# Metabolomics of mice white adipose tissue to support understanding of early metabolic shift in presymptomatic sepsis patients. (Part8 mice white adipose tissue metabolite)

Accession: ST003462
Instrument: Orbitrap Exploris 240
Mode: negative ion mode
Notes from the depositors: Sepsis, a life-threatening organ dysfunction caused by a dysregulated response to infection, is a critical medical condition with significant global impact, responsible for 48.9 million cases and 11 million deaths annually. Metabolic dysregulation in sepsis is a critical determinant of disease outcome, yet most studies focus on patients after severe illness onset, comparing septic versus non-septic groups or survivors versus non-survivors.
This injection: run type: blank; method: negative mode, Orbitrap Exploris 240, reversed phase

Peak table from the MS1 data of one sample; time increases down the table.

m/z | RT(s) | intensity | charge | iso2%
192.890 | 490 | 3.4e4 | - | -
191.946 | 491 | 2.7e4 | - | -
358.841 | 492 | 5.4e4 | - | -
117.000 | 492 | 3.1e4 | - | -
380.922 | 492 | 3.1e4 | - | -
102.933 | 492 | 6.9e4 | - | -
432.065 | 492 | 4.6e4 | - | -
766.695 | 492 | 3.1e4 | - | -
274.960 | 492 | 2.7e4 | - | -
129.976 | 493 | 1.0e5 | - | -
242.082 | 493 | 6.1e4 | - | -
349.903 | 493 | 4.8e4 | - | -
508.874 | 493 | 4.2e4 | - | -
538.826 | 493 | 3.7e4 | - | -
218.952 | 493 | 3.5e4 | - | -
417.850 | 493 | 3.4e4 | - | -
744.784 | 493 | 3.2e4 | - | -
466.797 | 493 | 3.2e4 | - | -
644.849 | 493 | 3.1e4 | - | -
240.855 | 493 | 3.0e4 | - | -
488.808 | 493 | 2.8e4 | - | -
328.891 | 493 | 2.5e4 | - | -
294.954 | 494 | 5.8e4 | - | -
362.941 | 494 | 5.0e4 | - | -
270.971 | 494 | 3.7e4 | - | -
297.925 | 494 | 3.6e4 | - | -
539.825 | 494 | 3.5e4 | - | -
426.103 | 494 | 3.1e4 | - | -
186.113 | 494 | 2.7e4 | - | -
325.833 | 494 | 6.1e4 | - | -
184.856 | 494 | 5.5e4 | - | -
295.137 | 494 | 4.2e4 | - | -
498.785 | 494 | 4.0e4 | - | -
83.931 | 494 | 3.8e4 | - | -
221.940 | 494 | 2.8e4 | - | -
212.882 | 495 | 4.8e4 | - | -
294.869 | 495 | 4.7e4 | - | -
616.768 | 495 | 4.3e4 | - | -
112.988 | 495 | 4.0e4 | - | -
556.817 | 495 | 3.5e4 | - | -
